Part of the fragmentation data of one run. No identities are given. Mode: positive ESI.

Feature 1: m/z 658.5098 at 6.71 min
Peak m/z | 123.083 | 151.075 | 177.115 | 320.234 | 453.339 | 454.340 | 469.327 | 471.340 | 621.409 | 658.514
Intensity | 0.65 | 0.45 | 0.47 | 0.60 | 1.00 | 0.58 | 0.53 | 0.48 | 0.49 | 0.90

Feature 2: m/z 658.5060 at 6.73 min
Peak m/z | 133.088 | 185.129 | 196.039 | 319.224 | 413.270 | 453.331 | 555.344 | 655.752 | 656.493 | 658.511
Intensity | 0.32 | 0.29 | 0.28 | 0.33 | 0.25 | 0.28 | 0.27 | 0.26 | 0.38 | 1.00

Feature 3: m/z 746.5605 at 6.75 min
Peak m/z | 97.101 | 177.114 | 179.116 | 183.213 | 209.118 | 223.118 | 281.194 | 286.186 | 483.372 | 746.557
Intensity | 0.11 | 0.11 | 0.10 | 0.12 | 0.10 | 0.13 | 0.12 | 0.13 | 0.12 | 1.00

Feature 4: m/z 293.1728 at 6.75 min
Peak m/z | 132.063 | 156.103 | 165.124 | 226.151 | 229.192 | 252.137 | 259.238 | 277.217 | 277.257 | 293.174
Intensity | 0.30 | 0.22 | 0.19 | 0.26 | 0.18 | 0.31 | 0.19 | 0.22 | 0.20 | 1.00

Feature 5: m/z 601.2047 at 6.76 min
Peak m/z | 233.080 | 359.269 | 381.095 | 383.201 | 399.191 | 489.259 | 534.210 | 593.929 | 598.453 | 601.203
Intensity | 0.14 | 0.14 | 0.15 | 0.11 | 0.16 | 0.11 | 0.12 | 0.12 | 0.12 | 1.00

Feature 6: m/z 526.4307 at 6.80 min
Peak m/z | 89.062 | 131.074 | 133.087 | 279.200 | 327.207 | 507.362 | 509.327 | 509.411 | 510.415 | 526.435
Intensity | 0.28 | 0.21 | 0.27 | 0.22 | 0.25 | 0.25 | 0.26 | 0.46 | 0.32 | 1.00

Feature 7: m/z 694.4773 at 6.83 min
Peak m/z | 151.116 | 165.094 | 166.107 | 192.115 | 197.187 | 401.196 | 490.795 | 506.254 | 677.429 | 694.475
Intensity | 0.25 | 0.22 | 0.24 | 0.20 | 0.21 | 0.23 | 0.21 | 0.25 | 0.23 | 1.00

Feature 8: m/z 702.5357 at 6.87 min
Peak m/z | 140.065 | 177.110 | 187.075 | 227.132 | 315.303 | 446.300 | 671.440 | 684.488 | 685.506 | 702.536
Intensity | 0.21 | 0.13 | 0.13 | 0.24 | 0.14 | 0.18 | 0.15 | 0.13 | 0.13 | 1.00

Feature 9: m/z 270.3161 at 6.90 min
Peak m/z | 95.084 | 97.099 | 109.107 | 135.117 | 209.060 | 210.137 | 235.208 | 253.210 | 261.721 | 270.317
Intensity | 0.14 | 0.11 | 0.12 | 0.10 | 0.11 | 0.13 | 0.13 | 0.13 | 0.11 | 1.00

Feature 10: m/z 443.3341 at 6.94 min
Peak m/z | 81.074 | 161.148 | 181.058 | 242.158 | 245.218 | 297.235 | 306.024 | 355.199 | 427.304 | 443.334
Intensity | 0.05 | 0.05 | 0.06 | 0.05 | 0.05 | 0.07 | 0.06 | 0.05 | 0.08 | 1.00

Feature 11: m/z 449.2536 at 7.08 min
Peak m/z | 91.981 | 121.106 | 169.066 | 188.104 | 195.102 | 321.270 | 369.297 | 370.305 | 423.889 | 447.303
Intensity | 0.57 | 0.62 | 0.68 | 0.62 | 0.65 | 0.67 | 1.00 | 0.81 | 0.62 | 0.61

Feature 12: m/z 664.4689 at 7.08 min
Peak m/z | 171.122 | 184.075 | 217.148 | 225.135 | 497.347 | 557.575 | 628.400 | 661.412 | 662.440 | 664.472
Intensity | 0.19 | 0.29 | 0.21 | 0.20 | 0.21 | 0.21 | 0.20 | 0.22 | 0.23 | 1.00

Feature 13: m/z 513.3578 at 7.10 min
Peak m/z | 108.090 | 187.113 | 194.128 | 204.182 | 217.198 | 413.320 | 415.334 | 493.374 | 511.250 | 511.349
Intensity | 0.51 | 0.50 | 0.51 | 0.50 | 0.81 | 0.49 | 0.53 | 0.53 | 0.65 | 1.00

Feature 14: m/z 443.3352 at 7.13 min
Peak m/z | 97.101 | 138.170 | 151.094 | 169.125 | 177.126 | 207.179 | 225.082 | 281.290 | 441.306 | 443.336
Intensity | 0.05 | 0.06 | 0.05 | 0.05 | 0.05 | 0.05 | 0.05 | 0.07 | 0.09 | 1.00

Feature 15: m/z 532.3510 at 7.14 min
Peak m/z | 161.019 | 187.151 | 191.143 | 435.363 | 452.397 | 453.399 | 457.341 | 512.409 | 529.340 | 530.352
Intensity | 0.56 | 0.46 | 0.49 | 1.00 | 0.80 | 0.54 | 0.60 | 0.64 | 0.67 | 0.54

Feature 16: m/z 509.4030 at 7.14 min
Peak m/z | 89.058 | 108.084 | 133.081 | 134.095 | 137.107 | 140.065 | 177.115 | 270.709 | 327.203 | 489.765
Intensity | 0.32 | 0.32 | 0.33 | 0.32 | 0.38 | 0.41 | 0.44 | 0.36 | 1.00 | 0.33

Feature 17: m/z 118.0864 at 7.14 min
Peak m/z | 91.051 | 118.086
Intensity | 0.16 | 1.00

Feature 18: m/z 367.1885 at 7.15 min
Peak m/z | 95.084 | 137.079 | 149.095 | 187.037 | 213.133 | 281.097 | 290.303 | 314.198 | 324.331 | 365.136
Intensity | 0.52 | 0.67 | 0.52 | 0.52 | 0.52 | 0.76 | 0.52 | 0.62 | 1.00 | 0.96

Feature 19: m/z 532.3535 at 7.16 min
Peak m/z | 132.173 | 133.089 | 261.143 | 345.163 | 435.367 | 436.361 | 452.394 | 453.400 | 529.353 | 530.352
Intensity | 0.26 | 0.24 | 0.34 | 0.24 | 1.00 | 0.30 | 0.49 | 0.23 | 0.24 | 0.39

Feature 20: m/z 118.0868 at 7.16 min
Peak m/z | 107.518 | 118.086
Intensity | 0.26 | 1.00

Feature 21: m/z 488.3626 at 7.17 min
Peak m/z | 79.054 | 146.064 | 161.138 | 177.110 | 226.172 | 313.267 | 468.307 | 469.232 | 471.379 | 488.365
Intensity | 0.48 | 0.44 | 0.46 | 0.44 | 0.50 | 0.54 | 0.46 | 0.50 | 0.45 | 1.00

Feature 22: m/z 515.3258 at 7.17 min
Peak m/z | 89.063 | 119.087 | 157.103 | 373.203 | 387.231 | 417.220 | 435.370 | 436.369 | 512.288 | 513.197
Intensity | 0.25 | 0.31 | 0.25 | 0.24 | 0.26 | 0.32 | 1.00 | 0.33 | 0.28 | 0.29

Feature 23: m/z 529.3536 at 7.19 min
Peak m/z | 133.088 | 177.118 | 189.202 | 217.142 | 267.168 | 327.195 | 371.255 | 451.324 | 452.321 | 527.428
Intensity | 0.89 | 0.57 | 0.54 | 0.79 | 0.64 | 0.52 | 0.52 | 0.50 | 0.66 | 1.00

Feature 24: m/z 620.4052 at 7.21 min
Peak m/z | 133.084 | 185.128 | 265.193 | 275.199 | 413.310 | 523.416 | 524.425 | 540.446 | 541.455 | 618.439
Intensity | 0.25 | 0.26 | 0.43 | 0.26 | 0.27 | 0.58 | 0.34 | 1.00 | 0.30 | 0.29

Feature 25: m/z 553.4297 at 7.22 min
Peak m/z | 105.071 | 133.085 | 141.164 | 183.223 | 217.168 | 221.141 | 535.368 | 550.372 | 551.453 | 553.427
Intensity | 0.40 | 0.70 | 0.35 | 0.36 | 0.38 | 0.71 | 0.39 | 0.48 | 0.42 | 1.00

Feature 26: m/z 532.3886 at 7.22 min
Peak m/z | 157.100 | 161.082 | 183.105 | 187.130 | 256.977 | 285.134 | 354.248 | 420.238 | 425.655 | 532.389
Intensity | 0.22 | 0.22 | 0.26 | 0.24 | 0.22 | 0.43 | 0.22 | 0.23 | 0.24 | 1.00

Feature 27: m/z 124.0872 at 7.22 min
Peak m/z | 98.663 | 124.088
Intensity | 0.36 | 1.00

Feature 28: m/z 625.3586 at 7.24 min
Peak m/z | 163.077 | 257.158 | 335.263 | 419.323 | 524.832 | 545.399 | 546.408 | 547.403 | 607.431 | 623.417
Intensity | 0.20 | 0.09 | 0.09 | 0.13 | 0.09 | 1.00 | 0.50 | 0.11 | 0.09 | 0.10

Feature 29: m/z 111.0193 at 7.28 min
Peak m/z | 99.016 | 109.007
Intensity | 1.00 | 0.95

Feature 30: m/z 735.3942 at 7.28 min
Peak m/z | 137.098 | 183.113 | 187.149 | 437.254 | 453.447 | 615.440 | 717.472 | 733.433 | 733.492 | 735.391
Intensity | 0.31 | 0.31 | 0.31 | 0.35 | 0.29 | 0.33 | 0.32 | 0.44 | 0.38 | 1.00

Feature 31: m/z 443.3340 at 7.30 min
Peak m/z | 125.096 | 127.072 | 161.047 | 164.104 | 186.141 | 189.167 | 315.266 | 389.186 | 441.350 | 443.333
Intensity | 0.15 | 0.16 | 0.17 | 0.14 | 0.13 | 0.16 | 0.15 | 0.13 | 0.20 | 1.00

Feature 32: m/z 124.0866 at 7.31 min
Peak m/z | 91.027 | 92.023 | 100.034 | 101.033 | 124.088
Intensity | 1.00 | 0.45 | 0.48 | 0.37 | 0.50

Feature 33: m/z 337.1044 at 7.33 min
Peak m/z | 170.148 | 206.019 | 243.122 | 278.245 | 282.275 | 289.217 | 293.207 | 301.223 | 321.321 | 337.107
Intensity | 0.31 | 0.34 | 0.46 | 0.37 | 0.37 | 0.37 | 0.31 | 0.35 | 0.35 | 1.00

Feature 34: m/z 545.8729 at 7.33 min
Peak m/z | 151.148 | 155.096 | 177.114 | 221.144 | 285.284 | 310.201 | 439.749 | 534.891 | 535.879 | 543.395
Intensity | 0.49 | 0.64 | 0.90 | 0.48 | 1.00 | 0.51 | 0.70 | 0.70 | 0.50 | 0.53

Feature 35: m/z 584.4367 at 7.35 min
Peak m/z | 179.164 | 241.253 | 245.143 | 253.192 | 277.154 | 280.207 | 309.172 | 311.245 | 459.853 | 582.406
Intensity | 0.62 | 0.47 | 1.00 | 0.46 | 0.47 | 0.49 | 0.57 | 0.53 | 0.48 | 0.46

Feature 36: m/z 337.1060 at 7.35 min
Peak m/z | 179.092 | 185.117 | 203.068 | 278.228 | 280.151 | 303.262 | 303.314 | 321.271 | 335.241 | 337.104
Intensity | 0.37 | 0.52 | 0.40 | 0.49 | 0.50 | 0.36 | 0.59 | 0.37 | 0.71 | 1.00

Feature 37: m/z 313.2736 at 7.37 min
Peak m/z | 85.104 | 136.131 | 168.036 | 205.189 | 224.203 | 227.102 | 239.228 | 293.279 | 294.282 | 313.269
Intensity | 0.42 | 0.40 | 0.38 | 0.38 | 0.45 | 0.53 | 0.42 | 0.44 | 0.47 | 1.00

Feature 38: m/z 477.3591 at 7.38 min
Peak m/z | 89.057 | 127.152 | 133.085 | 177.113 | 301.871 | 373.718 | 468.842 | 469.345 | 469.850 | 471.321
Intensity | 1.00 | 0.39 | 0.49 | 0.51 | 0.37 | 0.80 | 0.72 | 0.63 | 0.47 | 0.54

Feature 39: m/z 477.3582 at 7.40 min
Peak m/z | 89.059 | 96.056 | 155.111 | 221.139 | 282.154 | 362.736 | 370.736 | 458.362 | 468.846 | 469.336
Intensity | 0.41 | 0.45 | 0.47 | 0.63 | 0.40 | 0.41 | 0.45 | 0.47 | 1.00 | 0.74

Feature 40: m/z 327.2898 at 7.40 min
Peak m/z | 95.082 | 97.099 | 137.130 | 141.095 | 155.143 | 191.110 | 195.171 | 209.190 | 291.269 | 295.704
Intensity | 0.89 | 0.76 | 0.89 | 0.81 | 0.78 | 1.00 | 0.87 | 0.83 | 0.94 | 1.00

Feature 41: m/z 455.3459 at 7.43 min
Peak m/z | 89.061 | 109.101 | 157.096 | 173.128 | 329.190 | 435.377 | 447.326 | 453.314 | 453.340 | 455.353
Intensity | 0.68 | 0.73 | 0.81 | 0.80 | 0.75 | 0.83 | 0.81 | 0.72 | 1.00 | 0.97

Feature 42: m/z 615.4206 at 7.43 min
Peak m/z | 161.125 | 199.101 | 223.091 | 233.085 | 255.179 | 263.148 | 459.312 | 611.400 | 613.384 | 615.421
Intensity | 0.30 | 0.39 | 0.31 | 0.32 | 0.31 | 0.34 | 0.30 | 0.35 | 0.43 | 1.00

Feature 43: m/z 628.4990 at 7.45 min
Peak m/z | 89.059 | 133.085 | 230.168 | 301.137 | 399.227 | 421.315 | 439.334 | 441.345 | 626.445 | 628.504
Intensity | 0.80 | 0.84 | 0.73 | 0.76 | 0.58 | 0.79 | 0.77 | 0.76 | 0.67 | 1.00

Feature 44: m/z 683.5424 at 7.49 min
Peak m/z | 123.081 | 133.077 | 171.093 | 233.282 | 309.700 | 353.272 | 545.363 | 681.394 | 681.435 | 681.469
Intensity | 0.43 | 0.43 | 0.40 | 0.40 | 0.40 | 1.00 | 0.47 | 0.44 | 0.61 | 0.44

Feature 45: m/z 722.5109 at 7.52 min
Peak m/z | 89.061 | 177.118 | 310.169 | 363.315 | 407.222 | 483.725 | 529.300 | 703.502 | 720.399 | 722.508
Intensity | 0.66 | 0.72 | 0.75 | 0.69 | 0.67 | 0.64 | 0.58 | 0.56 | 0.75 | 1.00

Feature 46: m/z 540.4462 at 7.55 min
Peak m/z | 89.061 | 177.112 | 242.248 | 327.202 | 353.672 | 523.424 | 524.423 | 537.344 | 538.095 | 540.442
Intensity | 0.16 | 0.26 | 0.16 | 0.36 | 0.17 | 0.56 | 0.21 | 0.29 | 0.22 | 1.00

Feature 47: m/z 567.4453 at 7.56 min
Peak m/z | 89.060 | 133.086 | 177.110 | 191.105 | 221.142 | 285.284 | 329.304 | 371.225 | 565.367 | 567.451
Intensity | 0.63 | 1.00 | 0.61 | 0.65 | 0.63 | 0.79 | 0.53 | 0.51 | 0.81 | 0.72

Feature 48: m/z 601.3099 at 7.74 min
Peak m/z | 179.067 | 259.036 | 311.220 | 315.098 | 501.254 | 527.229 | 545.247 | 546.241 | 599.453 | 601.310
Intensity | 0.09 | 0.08 | 0.08 | 0.29 | 0.10 | 0.11 | 0.10 | 0.08 | 0.08 | 1.00

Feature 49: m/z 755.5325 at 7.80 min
Peak m/z | 133.084 | 157.106 | 161.118 | 185.104 | 273.164 | 307.183 | 747.044 | 753.262 | 753.497 | 755.526
Intensity | 0.37 | 0.38 | 0.37 | 0.39 | 0.43 | 0.38 | 0.36 | 0.41 | 0.67 | 1.00

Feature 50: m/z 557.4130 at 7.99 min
Peak m/z | 145.097 | 152.154 | 182.997 | 245.146 | 313.274 | 539.394 | 548.894 | 549.904 | 550.383 | 551.878
Intensity | 0.73 | 0.54 | 0.50 | 0.52 | 1.00 | 0.90 | 0.71 | 0.64 | 0.61 | 0.87

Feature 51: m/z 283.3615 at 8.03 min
Peak m/z | 97.131 | 115.118 | 129.135 | 139.163 | 143.153 | 173.096 | 181.224 | 186.222 | 195.244 | 199.243
Intensity | 0.40 | 0.49 | 1.00 | 0.45 | 0.63 | 0.42 | 0.52 | 0.42 | 0.41 | 0.45

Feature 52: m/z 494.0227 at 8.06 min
Peak m/z | 133.134 | 144.124 | 232.208 | 261.231 | 274.266 | 277.246 | 373.341 | 377.344 | 484.034 | 486.002
Intensity | 0.78 | 0.58 | 1.00 | 0.66 | 0.60 | 0.84 | 0.81 | 0.58 | 0.66 | 0.58

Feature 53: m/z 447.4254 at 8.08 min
Peak m/z | 89.076 | 97.115 | 133.108 | 134.113 | 177.145 | 188.135 | 318.249 | 329.245 | 397.314 | 441.389
Intensity | 0.55 | 0.34 | 0.54 | 0.33 | 0.54 | 0.47 | 0.75 | 1.00 | 0.32 | 0.94

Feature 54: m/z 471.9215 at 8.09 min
Peak m/z | 143.113 | 166.120 | 188.134 | 192.175 | 239.276 | 313.325 | 437.454 | 455.449 | 463.404 | 463.902
Intensity | 0.46 | 0.53 | 0.33 | 0.29 | 0.31 | 1.00 | 0.32 | 0.89 | 0.66 | 0.30

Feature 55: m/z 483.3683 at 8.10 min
Peak m/z | 107.085 | 113.132 | 123.079 | 189.115 | 210.119 | 237.225 | 373.715 | 441.275 | 445.364 | 483.371
Intensity | 0.37 | 0.34 | 0.30 | 0.31 | 0.29 | 0.30 | 0.33 | 0.33 | 0.31 | 1.00

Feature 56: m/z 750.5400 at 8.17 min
Peak m/z | 90.062 | 100.088 | 282.138 | 291.243 | 354.185 | 429.244 | 656.104 | 656.415 | 747.534 | 750.534
Intensity | 0.20 | 0.18 | 0.17 | 0.17 | 0.17 | 0.17 | 0.20 | 0.18 | 0.37 | 1.00

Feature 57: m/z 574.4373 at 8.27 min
Peak m/z | 102.067 | 123.094 | 133.085 | 144.077 | 177.114 | 199.129 | 229.810 | 443.244 | 572.058 | 574.437
Intensity | 0.21 | 0.21 | 0.55 | 0.21 | 0.40 | 0.33 | 0.21 | 0.21 | 0.37 | 1.00

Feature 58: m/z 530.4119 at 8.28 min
Peak m/z | 163.153 | 189.160 | 195.096 | 313.269 | 395.233 | 429.103 | 443.956 | 499.398 | 520.355 | 530.409
Intensity | 0.10 | 0.16 | 0.19 | 0.11 | 0.11 | 0.12 | 0.12 | 0.11 | 0.11 | 1.00

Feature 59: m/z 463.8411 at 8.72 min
Peak m/z | 125.094 | 139.077 | 163.150 | 191.102 | 193.108 | 221.224 | 292.727 | 413.727 | 444.381 | 445.387
Intensity | 0.43 | 0.43 | 0.40 | 0.47 | 0.40 | 0.38 | 0.42 | 0.42 | 1.00 | 0.75

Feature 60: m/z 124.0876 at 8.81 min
Peak m/z | 84.053 | 124.087
Intensity | 0.14 | 1.00

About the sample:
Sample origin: Homo sapiens
Instrument: maXis
Run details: material: skin swab; extract: ethanol-water (1:1); method: C18 reverse phase, ESI positive, maXis; clinical group: healthy
Project: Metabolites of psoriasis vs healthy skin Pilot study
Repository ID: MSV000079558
